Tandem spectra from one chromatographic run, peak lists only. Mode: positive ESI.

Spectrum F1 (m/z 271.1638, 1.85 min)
271.1661:100 226.1112:18 224.0337:24 212.0998:17 206.9753:19 185.9368:18 178.0996:19 177.0258:18 155.9785:18 154.0838:21 153.0973:27 152.0734:17 144.1133:18 144.0656:18 136.0735:22 129.1049:29 120.0860:18 117.0731:19 110.0666:28 103.0547:29 97.9512:20 93.0622:18

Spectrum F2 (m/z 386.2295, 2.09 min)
386.2275:100 342.2325:17 342.1290:16 340.2243:41 285.1320:16 235.1106:22 223.1071:32 208.1021:15 202.0811:28 201.1209:17 201.0928:19 200.0946:23 156.0793:35 150.0505:21 147.1149:16 146.0663:17 141.0672:16 140.1067:22 129.1023:32 123.0777:18 113.0705:17 110.0704:50

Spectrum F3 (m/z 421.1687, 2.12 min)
421.1690:100 404.1784:17 361.1494:19 357.2099:18 355.1895:19 335.7435:15 333.1443:16 282.0175:24 251.0158:16 242.1244:15 235.0468:31 217.0916:30 206.0845:17 201.1200:16 194.0939:16 191.1117:16 173.0909:20 171.1204:23 163.0733:15 144.0786:40 136.0649:23 132.0789:22

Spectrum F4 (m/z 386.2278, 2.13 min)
386.2278:100 341.2287:13 340.2185:31 319.1166:13 284.0223:12 243.8806:14 234.1073:16 229.1177:15 221.1221:13 219.1226:18 217.0210:12 213.1205:14 205.0585:13 177.0394:13 164.1055:14 156.0750:30 141.0660:22 140.0786:14 137.0662:13 113.0395:13 110.0702:31 95.0597:19

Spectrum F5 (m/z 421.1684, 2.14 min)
421.1667:100 419.1841:13 401.2089:14 400.2094:12 361.1578:19 347.1289:22 323.0092:15 302.1613:13 298.1273:14 277.1465:15 229.0996:14 227.0521:12 225.0020:13 217.0922:33 213.1116:13 206.0529:13 186.1268:13 177.0511:13 148.0655:14 144.0804:22 124.0346:12 85.9497:12

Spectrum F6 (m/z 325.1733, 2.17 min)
325.1723:65 308.1644:12 281.1556:27 280.1653:34 279.1316:15 265.1479:17 236.1681:19 225.1206:13 220.0615:17 209.0622:18 208.1118:21 207.1124:100 205.0807:14 189.1004:15 159.0814:13 145.0741:20 137.0702:15 136.0716:14 133.0772:13 120.0772:18 110.0723:42 107.0737:12

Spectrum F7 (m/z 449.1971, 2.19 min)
449.1981:100 388.1171:15 380.7162:15 327.2270:12 316.7869:12 316.1386:18 315.1423:23 303.2189:12 288.0589:12 277.0267:12 269.1793:16 262.1360:20 249.1039:12 247.0720:13 217.0923:13 213.0766:32 210.1097:13 156.0738:16 154.1911:12 154.0233:12 146.0549:17 102.1078:12

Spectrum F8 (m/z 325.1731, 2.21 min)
325.1730:73 282.1567:13 281.1594:12 280.1623:67 268.1136:13 265.1534:17 265.0693:13 262.1533:16 244.1310:13 228.1068:13 225.1186:26 208.1173:13 208.1086:14 207.1114:100 196.0683:13 191.1151:13 189.1376:16 189.0991:25 158.0604:12 153.0656:16 128.0464:12 110.0675:17

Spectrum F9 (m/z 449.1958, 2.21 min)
449.1917:100 447.1852:10 322.1537:8 319.2004:9 297.1641:11 293.0801:9 271.0765:11 269.1268:11 257.1010:8 255.1319:10 255.0366:8 232.0293:9 217.0354:18 213.0728:10 203.0757:13 200.1326:8 197.1065:11 139.0729:8 136.0754:8 129.1001:14 125.0635:8 101.0719:8

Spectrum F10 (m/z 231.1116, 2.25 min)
188.0689:8 170.0946:7 169.0853:8 168.0805:49 167.0724:9 159.0973:15 158.0951:100 158.0274:5 157.0844:17 156.0802:19 155.0693:6 154.0638:12 146.0564:16 144.0785:15 143.0728:69 142.0656:11 141.0690:7 132.0770:5 131.0679:6 130.0638:22 118.0631:6 103.0520:5

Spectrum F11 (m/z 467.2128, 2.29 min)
467.2100:13 465.1932:29 447.1234:15 393.1381:19 327.6588:14 310.1147:13 263.1003:16 256.1204:13 237.1191:19 231.0978:39 228.0982:17 212.1373:13 204.1019:13 203.1020:56 185.0941:16 176.0643:15 168.0619:14 162.0465:17 152.0772:14 140.0747:18 136.0723:17 120.0805:100

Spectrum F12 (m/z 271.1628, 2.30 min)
271.1643:100 253.1445:11 227.1184:9 223.0926:7 198.1153:10 198.0554:8 196.1394:10 195.1191:8 169.0779:8 168.1116:9 165.1174:10 164.9990:21 154.1144:11 154.0837:14 152.0683:12 143.0804:8 136.0739:30 133.9706:13 126.0908:9 120.0695:10 108.0804:15 108.0400:9

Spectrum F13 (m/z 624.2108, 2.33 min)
622.1351:5 622.0278:100 606.1966:3 558.0199:11 541.0087:3 540.0076:23 477.9828:6 475.9938:3 465.1917:3 455.9885:8 421.2107:3 421.1625:6 415.9697:4 413.9759:3 411.9923:3 393.9694:5 332.9435:3 331.9525:5 291.9369:3 289.9424:3 281.1177:3 274.9246:4

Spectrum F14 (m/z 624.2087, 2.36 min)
624.2136:4 622.0288:100 560.1940:4 558.0162:7 540.0082:20 514.1825:3 496.0041:3 477.9951:13 475.9908:4 455.9841:7 421.1751:3 415.9686:4 414.2222:3 413.9793:4 393.9727:6 331.9490:4 292.9138:4 253.1676:4 253.1012:3 245.9379:4 155.0874:3 137.0930:3

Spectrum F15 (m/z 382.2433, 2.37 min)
380.1860:11 359.1913:11 322.1069:12 295.1157:12 265.1118:13 247.1092:11 234.1283:11 232.0858:11 224.1476:17 223.1529:29 215.1371:13 214.1118:11 178.1322:35 164.1098:13 156.1249:10 156.0779:21 155.0713:12 144.0954:12 129.1029:29 120.0796:13 110.0714:100 102.0577:15

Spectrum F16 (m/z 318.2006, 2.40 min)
271.1101:12 244.1549:18 213.1286:13 202.0755:14 199.1810:14 198.0984:13 188.0663:14 187.1067:17 184.0768:13 176.0712:16 173.1254:20 159.1122:100 159.0862:19 156.0769:15 144.0820:17 143.1186:16 130.0598:13 129.1024:26 118.0297:12 114.0910:20 110.0682:25 96.0795:18

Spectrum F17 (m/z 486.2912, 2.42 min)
319.0039:15 312.1064:15 292.1125:16 265.1088:14 246.1452:14 245.1831:21 231.1085:16 229.1553:31 223.1095:18 213.1595:24 211.0516:13 187.1454:18 187.1070:100 185.1607:28 185.0907:27 181.1013:12 179.0150:15 173.1263:12 167.0782:15 129.0722:13 127.0366:17 126.0661:20

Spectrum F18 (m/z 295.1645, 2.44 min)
295.1651:87 248.1326:18 237.1268:17 229.0630:17 215.0877:15 197.1262:18 196.1147:18 195.1104:62 185.0957:17 177.0833:22 176.1105:16 165.0998:18 137.0794:23 136.0751:100 129.1043:23 123.0459:37 120.0785:50 119.0487:25 114.0937:17 107.0489:24 106.0683:26 91.0575:36

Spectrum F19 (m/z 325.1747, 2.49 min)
325.1748:57 307.1558:7 306.1561:5 254.1237:5 253.1170:5 225.1187:11 221.1286:6 214.1263:5 210.1144:9 208.1151:27 207.1113:100 206.0840:9 197.0881:6 192.1006:9 189.1003:11 162.0924:7 147.0136:6 129.1050:6 112.0881:6 110.0700:8 107.0608:12 101.0590:11

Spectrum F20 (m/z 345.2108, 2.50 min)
343.1754:27 311.1617:30 265.1520:26 241.1519:35 214.1483:29 209.0900:26 208.0978:24 202.1263:32 201.1242:47 200.1382:84 188.0784:27 187.1104:29 186.1243:100 183.1113:32 173.0835:24 173.0626:25 169.0971:28 156.1026:26 155.1180:56 152.0712:38 141.1003:74 110.0226:35

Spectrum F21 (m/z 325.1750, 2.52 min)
325.1743:80 323.1747:7 235.1166:5 225.1212:8 209.1151:4 208.1145:17 207.1118:100 190.1057:6 189.1010:11 185.1579:4 180.0978:4 167.1133:4 167.0901:5 161.1074:6 160.0732:4 146.0931:9 136.0748:5 129.1004:7 120.0800:4 117.0687:6 107.0590:18 101.0606:10

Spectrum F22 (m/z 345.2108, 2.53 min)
343.1866:40 326.1985:22 265.1536:22 241.1531:21 239.1494:24 223.0714:25 201.1201:74 200.1377:60 187.1053:97 186.1231:69 185.0958:24 183.1116:64 180.1044:27 169.0970:69 155.1169:58 152.0707:27 142.0862:63 141.1003:100 138.0901:31 127.0847:54 113.1058:21 98.0246:21

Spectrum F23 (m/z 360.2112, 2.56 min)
358.2149:25 358.1419:23 231.1698:36 224.9868:20 215.1396:61 201.1223:100 197.1246:69 183.1116:84 183.0721:22 181.0987:20 181.0783:20 178.0879:21 175.1196:21 171.1199:21 170.1166:38 168.1010:31 165.0649:20 156.1042:21 141.0633:20 129.0992:25 116.0773:21 112.0776:20

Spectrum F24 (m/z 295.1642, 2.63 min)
295.1648:89 293.1462:5 279.1742:4 277.1572:5 204.0668:4 198.1273:5 197.1272:27 196.1136:12 195.1120:100 182.0864:4 177.1034:11 156.0803:4 146.0935:4 138.1324:4 136.0603:8 135.0922:5 134.0798:9 133.0756:25 121.0753:6 120.0795:4 110.0738:4 97.0759:13

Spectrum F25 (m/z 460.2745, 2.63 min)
371.1730:10 300.2397:9 300.1913:14 281.1154:10 274.1773:7 258.1451:11 251.0968:8 216.1399:10 214.0870:8 212.0751:8 191.1124:8 188.1077:11 187.1055:84 185.1292:31 161.0909:15 160.1153:11 159.1116:100 157.1337:21 147.0749:9 136.0759:13 129.1043:18 114.0923:8

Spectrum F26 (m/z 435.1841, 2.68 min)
435.1808:100 373.2010:22 289.1300:23 252.0620:26 250.0274:25 238.1196:21 217.1376:23 196.0555:22 187.1067:29 183.1071:21 173.1281:27 159.1032:24 157.0628:23 156.1002:27 148.0800:23 146.0549:23 136.0778:33 133.1003:22 129.1014:29 121.0639:25 120.0814:25 114.0546:23

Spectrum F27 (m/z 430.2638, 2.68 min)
330.1031:20 254.1491:21 251.1419:22 240.1269:28 228.1325:30 215.1380:37 186.1201:22 185.1610:20 171.1129:100 162.0703:22 159.0865:31 157.0925:24 150.0885:26 150.0571:20 147.0431:20 143.1171:62 141.0964:19 141.0610:20 136.0757:35 129.1018:20 121.0617:22 110.0697:37

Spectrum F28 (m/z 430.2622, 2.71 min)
270.1162:12 255.1455:13 252.1762:11 244.0672:10 240.0952:11 236.0703:10 228.1333:13 217.0860:13 215.1351:15 203.1000:15 202.0840:11 201.0921:12 187.1086:12 173.0892:19 172.0976:10 171.1129:38 150.0588:15 143.1164:100 141.0994:11 136.0765:17 129.0989:12 120.0778:16

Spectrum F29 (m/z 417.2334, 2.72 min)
358.1337:20 280.1014:22 246.0983:20 242.1476:21 207.1116:26 205.0873:21 201.1248:41 197.1259:27 195.1092:20 183.1110:28 173.0962:21 171.1133:78 161.0889:35 159.0880:21 153.0899:21 147.0682:21 144.0649:34 143.1170:100 142.0650:20 136.0739:23 116.0707:48 112.0870:20

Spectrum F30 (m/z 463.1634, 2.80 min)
463.1628:88 461.1440:43 304.1266:46 273.1123:35 258.0712:50 257.0758:34 247.1089:41 245.0869:36 233.0876:32 231.1102:42 219.1182:33 200.1398:40 191.1236:36 183.1102:37 166.0896:34 155.0818:36 144.0417:33 141.1024:42 136.0812:45 124.0751:42 122.0713:100 116.0713:34

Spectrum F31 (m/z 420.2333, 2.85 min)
418.2046:24 382.1371:27 364.1240:60 318.1401:20 302.1193:20 298.6914:20 285.1155:26 256.1533:20 253.0919:50 235.0863:22 214.0875:21 209.1361:36 188.0724:28 173.1270:23 168.0722:22 164.1109:25 158.0957:32 156.0766:23 129.1027:60 129.0613:21 120.0778:31 110.0710:100

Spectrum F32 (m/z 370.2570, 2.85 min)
368.1337:20 308.1227:13 281.1130:13 249.1173:17 240.1325:13 238.1096:13 236.1078:12 223.0604:21 209.0912:17 177.0559:13 158.1163:100 157.1003:19 151.1064:13 150.0542:20 148.0737:13 146.0609:12 136.0766:14 129.1026:27 119.0848:13 110.0728:15 101.0565:13 99.0441:19

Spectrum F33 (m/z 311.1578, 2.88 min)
311.1585:100 309.1803:28 293.1500:17 237.1038:12 211.1406:13 211.1048:28 209.1291:34 199.0877:10 193.0966:16 190.0917:9 189.0970:9 186.0886:9 185.1257:10 168.0668:13 155.1158:11 149.0723:11 136.0736:9 121.0767:9 120.0824:10 114.0623:13 112.1113:9 101.0605:21

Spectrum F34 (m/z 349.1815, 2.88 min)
349.1824:100 334.1191:20 333.1467:27 251.1456:21 251.1035:20 242.1681:19 238.1281:27 233.1658:28 231.1169:21 217.1493:23 203.1145:21 200.1312:22 185.1012:24 172.0782:21 161.0670:20 158.1015:29 151.0818:20 144.0810:22 136.0750:44 129.0989:38 119.0449:22 112.0808:22

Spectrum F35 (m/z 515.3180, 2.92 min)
443.2362:9 380.1541:9 350.1398:8 327.2023:35 299.2050:16 229.1392:16 228.1335:100 217.1166:11 217.0780:10 200.1419:18 199.1454:24 189.1223:9 185.0927:17 183.1135:14 172.0744:10 171.1489:30 156.0730:8 139.0991:9 136.0733:17 129.1016:24 129.0679:15 110.0674:11

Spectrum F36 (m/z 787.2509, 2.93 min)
787.2509:65 785.4191:17 658.2389:22 657.2250:100 639.2120:33 615.2997:26 597.2478:32 580.2784:14 578.2661:13 577.2670:20 541.2930:15 515.3118:14 503.2294:15 487.2872:13 471.7613:16 359.0999:16 324.1461:15 315.0880:17 292.1323:15 280.1559:17 189.0862:18 136.0635:15

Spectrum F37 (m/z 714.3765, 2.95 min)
714.3726:86 568.3132:32 550.2997:29 515.2598:30 514.2612:100 511.2903:29 493.2792:39 458.2488:20 457.2397:95 448.2464:19 440.2251:21 412.2219:24 377.1784:42 311.1694:72 283.1761:69 229.1245:23 212.0993:45 181.0954:22 177.0576:19 161.0613:19 155.0812:56 127.0854:27

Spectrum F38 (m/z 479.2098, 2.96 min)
479.2081:100 461.1931:16 405.1721:15 338.1071:9 320.1608:9 237.0882:9 232.1092:9 226.1192:9 224.1618:8 217.1141:8 216.0435:9 215.1386:9 209.1253:9 183.1102:8 173.1251:8 166.0470:12 159.0723:8 139.0404:9 137.0740:9 136.0770:14 129.1016:12 120.0812:15

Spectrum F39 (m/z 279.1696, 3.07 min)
277.1597:4 252.1758:4 236.0544:5 233.1609:4 233.1074:5 218.1160:7 217.0885:4 202.0805:4 202.0141:4 178.0854:4 164.0706:5 159.0916:4 156.0995:5 149.0235:5 147.0997:5 146.0643:7 138.0492:4 122.0859:6 121.0825:21 120.0805:100 105.0691:5 103.0544:26

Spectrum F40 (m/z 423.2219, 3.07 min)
421.2028:13 295.1593:15 274.1201:21 265.1140:29 264.1313:14 254.1617:14 247.1066:30 246.1242:46 231.0602:14 227.0856:17 219.1128:15 202.0839:13 193.0731:14 187.1290:18 183.0804:14 175.1216:18 160.0783:13 146.0605:19 137.0768:23 136.0753:100 129.1012:28 120.0791:22

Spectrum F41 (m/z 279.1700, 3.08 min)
236.0637:6 235.0892:8 219.1225:4 218.1218:4 217.0588:4 210.0402:5 209.0685:4 197.1018:7 196.0983:5 190.0923:4 188.1036:4 175.0770:5 151.0923:5 149.0221:11 146.0570:4 140.0902:5 129.1044:5 121.0825:16 120.0802:100 118.0636:5 110.0741:4 103.0538:23

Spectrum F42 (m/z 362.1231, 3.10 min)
299.0865:17 282.0881:13 263.0687:14 255.1423:13 253.0859:51 239.0688:31 236.0793:31 235.0734:100 223.0721:18 211.0743:22 207.0776:27 190.0880:23 183.1450:13 180.1013:16 170.1203:19 166.0692:13 163.0417:16 137.0602:14 129.1028:20 120.0793:29 116.0474:12 112.0745:14

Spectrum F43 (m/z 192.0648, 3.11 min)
148.0701:3 147.0633:13 146.0598:100 133.0427:2 132.0444:23 129.0509:13 128.0492:92 118.0652:9 117.0601:3 107.0507:2 104.0491:4 101.0397:3 91.0557:2

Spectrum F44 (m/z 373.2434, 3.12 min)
371.1775:13 356.1675:18 257.0851:17 253.0915:20 249.1518:13 233.1645:100 233.1167:13 226.0799:14 214.1091:13 208.0604:16 196.1400:21 195.0770:15 185.1329:13 181.0960:13 177.0701:15 176.1035:15 169.1353:17 153.0664:15 146.0586:13 129.1024:27 120.0796:24 107.0516:16

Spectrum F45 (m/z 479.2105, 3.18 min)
479.2100:100 477.2297:12 405.1700:37 331.1438:12 324.1137:10 276.0751:10 253.1194:10 251.1036:10 236.1184:10 227.1058:15 226.1242:10 207.1124:11 201.1207:23 201.0730:11 187.1084:10 177.0656:13 159.0782:10 136.0737:29 129.1021:13 120.0785:9 110.0708:14 102.0537:16

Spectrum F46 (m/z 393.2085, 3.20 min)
393.2096:100 347.1288:6 332.1480:6 296.1685:5 258.1397:5 244.0904:5 236.1297:4 232.1206:5 224.1052:4 210.1189:4 197.1071:5 189.0774:7 182.0847:4 166.0834:5 166.0443:4 155.0680:7 143.1203:5 139.0849:5 136.0740:9 129.1021:9 120.0799:11 110.0706:5

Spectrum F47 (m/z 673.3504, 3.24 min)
673.3520:9 485.2341:10 457.2375:9 386.1620:12 368.1581:11 357.1896:10 356.1904:26 329.2016:10 328.1969:9 318.1659:11 311.1736:19 257.1232:100 240.0978:16 229.1203:26 189.1230:15 187.0728:9 186.0859:74 171.1132:12 170.0578:10 169.0600:16 143.1176:19 129.1009:13

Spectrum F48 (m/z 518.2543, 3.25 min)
516.2397:18 387.1983:14 369.1737:18 350.1349:16 342.1564:13 285.0797:13 247.1065:18 240.1347:16 213.1212:16 209.0897:18 199.0768:14 195.1104:15 188.1062:19 187.1412:21 187.1067:100 181.0927:17 173.1271:16 143.1183:14 141.1013:13 136.0749:36 129.1029:34 120.0749:20

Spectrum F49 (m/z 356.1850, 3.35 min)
356.1842:100 312.1311:8 311.1268:24 296.1023:23 285.1100:27 284.1011:18 280.1074:43 279.1012:10 265.0854:12 257.1156:25 255.0992:9 248.0810:9 239.1499:14 229.1540:8 226.0950:20 200.1372:18 185.0997:9 183.1111:10 155.1166:23 141.1018:17 129.0979:7 112.0850:8

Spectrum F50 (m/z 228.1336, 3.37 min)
209.0669:8 207.9919:3 200.0888:7 199.0857:53 183.0769:4 182.0772:24 181.0754:100 180.1002:7 180.0648:5 175.0374:3 155.0647:11 154.0643:67 153.0555:8 148.0857:4 147.1116:4 145.0653:7 127.0522:4 120.0797:7 117.0545:4 107.0732:3 94.0659:4 80.0685:3

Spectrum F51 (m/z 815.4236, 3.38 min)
815.4188:81 684.3232:34 627.3117:44 498.2606:85 470.2709:47 453.2494:41 428.2273:31 417.2303:25 399.1971:100 382.2130:27 382.1722:25 371.1996:42 354.2155:27 354.1752:41 328.1636:78 313.1850:29 300.1562:28 258.1244:29 257.1249:87 242.1495:29 200.1030:39 186.0840:42

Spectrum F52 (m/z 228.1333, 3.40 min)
209.0667:6 200.0884:16 199.0855:63 183.0756:7 182.1107:5 182.0789:15 181.0753:100 180.9993:5 180.1028:7 180.0680:8 167.0044:7 155.0643:10 154.0644:45 150.0925:5 145.0670:7 141.0517:4 135.0799:6 134.0988:11 127.0554:8 126.0560:9 106.0636:5 86.9977:5

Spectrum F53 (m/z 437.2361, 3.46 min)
437.2344:100 435.2218:13 435.1779:11 336.1475:10 293.1524:14 280.1258:11 277.1211:11 231.1196:11 230.0738:10 227.1209:15 213.0865:11 201.0859:14 198.0893:13 183.1131:14 181.0584:12 166.0867:12 143.0702:11 141.0562:15 129.1038:19 120.0819:28 111.0423:10 110.0689:11

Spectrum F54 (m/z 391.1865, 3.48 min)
391.1851:100 324.1058:10 291.1328:20 274.1283:18 273.1213:83 253.0967:11 245.1279:9 238.1295:10 227.1179:10 210.0689:10 188.0753:14 173.0707:20 166.0846:10 159.1079:10 157.0735:13 156.0763:14 143.0560:10 139.0396:10 136.0766:31 129.1021:24 120.0805:16 110.0701:16

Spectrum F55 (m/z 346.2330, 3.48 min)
344.1632:12 287.1766:12 284.1190:12 249.1236:25 233.0905:17 217.1085:14 215.1336:15 215.0894:14 194.1102:13 188.1452:16 187.1428:100 168.1383:14 163.0391:13 143.1169:15 142.1232:18 138.0905:13 137.0641:12 136.0779:13 120.0798:23 113.0745:12 110.0718:12 101.0688:12

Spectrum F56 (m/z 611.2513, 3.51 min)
611.2532:100 561.2784:18 417.1743:29 366.1820:18 356.1129:18 323.0992:25 320.1529:17 301.0631:20 299.1660:18 288.1105:17 229.1203:18 215.1351:27 200.1412:36 197.0753:26 187.1426:17 180.1044:18 177.1044:18 173.1299:19 157.1301:17 136.0732:19 132.0795:18 120.0813:17

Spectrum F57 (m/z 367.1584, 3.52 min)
365.1277:33 309.1235:34 231.1301:37 229.1540:92 224.0656:42 211.1564:100 207.1156:37 199.1119:41 195.0806:35 191.0647:38 189.1068:41 187.0816:36 180.1030:36 178.0869:33 177.0504:49 172.0767:36 159.0904:43 136.0742:58 123.0440:37 120.0801:36 112.0862:36 110.0729:34

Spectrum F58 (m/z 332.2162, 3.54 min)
312.1961:12 281.0712:10 269.1272:12 217.1491:11 184.1089:11 181.0486:19 175.0764:10 174.0954:10 173.1272:100 173.0733:12 158.1138:10 151.1213:11 150.0578:10 149.0601:12 138.0863:11 132.1020:14 131.0474:11 129.1002:17 129.0743:11 128.1048:25 120.0788:25 103.0535:10

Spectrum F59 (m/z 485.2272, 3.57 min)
424.2342:35 423.2272:100 408.2035:16 363.2062:25 350.2004:12 329.1820:17 317.1818:16 316.1744:17 298.1408:14 295.1527:39 294.1477:15 244.1316:22 244.0858:14 215.1409:13 201.1227:15 187.0664:13 181.1076:12 181.0493:12 180.1005:33 143.1171:16 136.0729:13 112.0882:13

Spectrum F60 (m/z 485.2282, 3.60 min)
482.2646:75 482.1908:34 439.2191:34 423.2258:100 408.2142:45 363.2069:36 348.1393:34 317.1404:33 316.1701:54 296.1586:52 294.1466:34 245.1649:35 232.1407:40 197.1285:32 181.1080:50 180.1021:76 161.0619:36 159.0686:43 141.0628:38 136.0777:32 129.1003:33 102.0540:51

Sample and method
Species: Homo sapiens
Acquired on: maXis
Study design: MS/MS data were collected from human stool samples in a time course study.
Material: stool
Method: maXis instrument, MS/MS
Project: Human Stool Study from Human Stool
